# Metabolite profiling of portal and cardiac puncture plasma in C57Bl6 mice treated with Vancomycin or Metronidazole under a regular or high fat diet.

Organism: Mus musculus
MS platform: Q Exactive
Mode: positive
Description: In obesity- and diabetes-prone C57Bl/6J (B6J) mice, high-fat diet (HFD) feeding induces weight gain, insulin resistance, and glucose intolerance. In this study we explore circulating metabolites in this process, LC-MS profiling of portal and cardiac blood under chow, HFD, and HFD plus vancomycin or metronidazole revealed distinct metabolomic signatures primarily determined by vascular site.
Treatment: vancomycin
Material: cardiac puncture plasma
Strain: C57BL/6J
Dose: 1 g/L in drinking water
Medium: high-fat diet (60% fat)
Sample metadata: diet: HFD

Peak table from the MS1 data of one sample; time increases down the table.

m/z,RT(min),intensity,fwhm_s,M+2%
171.148,10.64,5.9e5,3,-
121.068,10.64,3.5e5,4,-
260.195,10.68,2.2e5,4,-
84.959,10.68,2.0e5,8,-
100.075,10.68,1.9e5,20,-
167.012,10.69,9.0e5,1,-
128.070,10.71,1.8e5,4,-
102.127,10.72,2.3e6,3,-
118.085,10.72,2.4e5,2,-
167.012,10.75,9.3e5,5,-
171.148,10.75,5.8e5,7,-
75.100,10.75,4.2e5,1,-
102.127,10.77,2.3e6,2,-
118.085,10.79,2.4e5,8,-
171.148,10.82,6.0e5,9,-
102.127,10.83,2.3e6,2,-
167.012,10.83,8.7e5,4,-
102.127,10.85,2.3e6,2,-
128.070,10.85,1.9e5,8,-
167.012,10.87,8.5e5,4,-
102.127,10.89,2.3e6,2,-
123.593,10.93,5.1e5,4,-
246.179,10.94,1.5e6,5,1
171.148,10.95,5.7e5,2,-
118.085,10.95,2.2e5,22,-
167.012,10.96,8.4e5,4,-
132.101,10.96,2.2e5,49,-
171.148,10.98,5.8e5,2,-
205.153,11.00,4.1e5,5,-
167.012,11.01,8.3e5,2,-
128.070,11.03,1.9e5,10,-
167.012,11.04,8.9e5,1,-
102.127,11.04,2.2e6,2,-
171.148,11.05,5.7e5,4,-
75.099,11.05,4.4e5,3,-
102.127,11.08,2.4e6,9,-
167.012,11.08,9.0e5,7,-
84.959,11.09,2.1e5,58,-
242.640,11.11,1.3e6,6,-
75.099,11.11,4.4e5,4,-
128.070,11.15,1.8e5,4,-
79.021,11.16,2.7e6,2,-
125.985,11.18,9.9e5,42,-
75.099,11.18,4.5e5,5,-
75.100,11.23,4.0e5,1,-
129.101,11.27,2.5e6,6,-
141.138,11.27,3.5e5,6,-
167.012,11.28,8.3e5,3,-
102.127,11.33,2.4e6,12,-
167.012,11.33,7.9e5,8,-
184.072,11.34,1.6e6,15,-
130.086,11.35,2.7e5,7,-
75.100,11.36,4.2e5,2,-
214.646,11.36,3.2e5,5,-
163.132,11.39,7.3e5,74,-
102.127,11.40,2.5e6,13,-
118.086,11.40,1.9e5,51,-
128.070,11.45,2.0e5,19,-
100.075,11.45,1.9e5,39,-
79.021,11.45,2.7e6,1,-
167.012,11.48,7.8e5,2,-
167.012,11.50,8.0e5,27,-
179.127,11.53,1.8e6,6,-
357.247,11.54,7.2e5,5,3
171.148,11.54,5.8e5,5,-
75.099,11.59,4.6e5,6,-
171.148,11.60,5.9e5,5,-
171.148,11.68,5.6e5,6,-
102.127,11.68,2.4e6,11,-
146.164,11.68,1.6e6,149,-
128.070,11.71,1.8e5,13,-
185.127,11.78,3.9e5,6,-
126.054,11.81,2.2e5,177,-
128.070,11.82,1.9e5,13,-
79.021,11.82,2.7e6,1,-
171.148,11.85,5.7e5,9,-
79.021,11.86,2.7e6,3,-
171.148,11.89,5.7e5,8,-
79.021,11.91,2.6e6,2,-
102.127,11.93,2.4e6,15,-
132.101,11.94,2.4e5,101,-
163.132,11.95,7.1e5,8,-
79.021,11.98,2.7e6,1,-
128.070,11.99,1.7e5,2,-
118.064,12.03,1.8e5,27,-
79.021,12.07,2.8e6,4,-
128.070,12.09,1.8e5,4,-
102.127,12.10,2.3e6,2,-
102.127,12.12,2.4e6,3,-
128.070,12.12,1.9e5,12,-
167.012,12.14,7.0e5,3,-
171.148,12.16,5.2e5,2,-
126.054,12.21,2.0e5,29,-
79.021,12.24,2.7e6,2,-
171.148,12.25,5.8e5,6,-
84.959,12.25,1.8e5,65,-
135.101,12.26,2.5e5,159,-
102.127,12.27,2.4e6,11,-
171.148,12.31,5.4e5,5,-
167.012,12.37,7.5e5,21,-
79.021,12.37,2.7e6,2,-
125.986,12.39,6.8e5,1,-
171.148,12.41,5.5e5,11,-
102.127,12.42,2.5e6,28,-
163.132,12.42,7.1e5,10,-
79.021,12.42,2.7e6,4,-
118.064,12.42,1.8e5,8,-
128.070,12.42,1.9e5,8,-
126.054,12.43,2.0e5,12,-
75.100,12.45,3.5e5,2,-
100.075,12.47,1.9e5,75,-
79.021,12.48,2.8e6,3,-
75.100,12.52,3.8e5,1,-
75.099,12.61,4.5e5,2,-
128.070,12.61,1.9e5,12,-
79.021,12.65,2.8e6,4,-
128.070,12.66,1.8e5,2,-
171.148,12.72,5.8e5,15,-
171.148,12.83,5.6e5,8,-
79.021,12.84,2.7e6,5,-
75.100,12.86,3.6e5,2,-
79.021,12.89,2.7e6,1,-
279.684,12.91,2.0e5,8,-
144.981,12.93,3.2e5,52,-
79.021,12.93,2.8e6,1,-
128.070,12.95,1.9e5,17,-
84.959,12.95,1.7e5,91,-
79.021,12.96,2.4e6,1,-
163.132,12.97,7.6e5,37,-
102.127,13.00,2.4e6,25,-
128.070,13.05,1.8e5,5,-
171.148,13.11,5.6e5,10,-
75.099,13.13,4.1e5,6,-
79.021,13.13,2.7e6,6,-
167.012,13.13,6.8e5,4,-
79.021,13.21,2.6e6,3,-
167.012,13.21,6.3e5,2,-
75.100,13.21,3.7e5,2,-
167.012,13.23,6.3e5,2,-
79.021,13.25,2.6e6,3,-
144.981,13.27,3.1e5,23,-
79.021,13.29,2.5e6,3,-
163.132,13.37,7.1e5,18,-
167.012,13.40,6.8e5,18,-
135.101,13.41,2.3e5,9,-
79.021,13.42,2.6e6,5,-
79.021,13.43,2.2e6,1,-
79.021,13.44,2.7e6,4,-
102.127,13.44,2.3e6,2,-
79.021,13.50,2.5e6,5,-
171.148,13.53,5.6e5,21,-
132.101,13.53,1.9e5,14,-
75.100,13.62,3.4e5,1,-
79.021,13.63,2.3e6,1,-
128.070,13.63,2.0e5,45,-
79.021,13.64,2.5e6,2,-
167.012,13.65,6.4e5,17,-
171.148,13.66,5.1e5,5,-
102.127,13.68,2.3e6,37,-
135.101,13.68,2.3e5,37,-
132.101,13.68,2.1e5,5,-
79.021,13.70,2.5e6,4,-
144.981,13.70,3.4e5,33,-
79.021,13.73,2.4e6,1,-
79.021,13.78,2.4e6,4,-
163.132,13.80,7.1e5,20,-
129.101,13.80,2.6e5,3,-
79.021,13.82,2.5e6,2,-
129.101,13.83,3.3e5,5,-
167.012,13.85,5.7e5,1,-
167.012,13.89,5.9e5,5,-
128.070,13.91,1.9e5,11,-
163.132,13.93,7.1e5,10,-
144.981,13.96,3.1e5,5,-
167.012,13.97,6.3e5,4,-
79.021,14.01,2.4e6,5,-
167.012,14.01,6.6e5,1,-
100.075,14.04,1.9e5,97,-
163.132,14.05,7.3e5,14,-
167.012,14.05,6.3e5,9,-
79.021,14.08,2.3e6,5,-
102.127,14.10,2.2e6,5,-
144.981,14.10,3.4e5,24,-
128.070,14.12,1.8e5,11,-
75.099,14.15,3.8e5,1,-
79.021,14.16,2.2e6,3,-
125.985,14.18,6.9e5,3,-
171.148,14.19,5.2e5,3,-
135.101,14.19,2.3e5,12,-
132.101,14.20,2.0e5,86,-
102.127,14.21,2.2e6,3,-
171.148,14.21,5.7e5,1,-
171.148,14.23,5.2e5,1,-
196.153,14.23,2.0e5,387,-
79.021,14.24,2.2e6,3,-
102.127,14.24,2.2e6,3,-
167.012,14.26,6.3e5,25,-
125.985,14.26,7.2e5,6,-
171.148,14.26,5.1e5,3,-
75.100,14.30,4.1e5,2,-
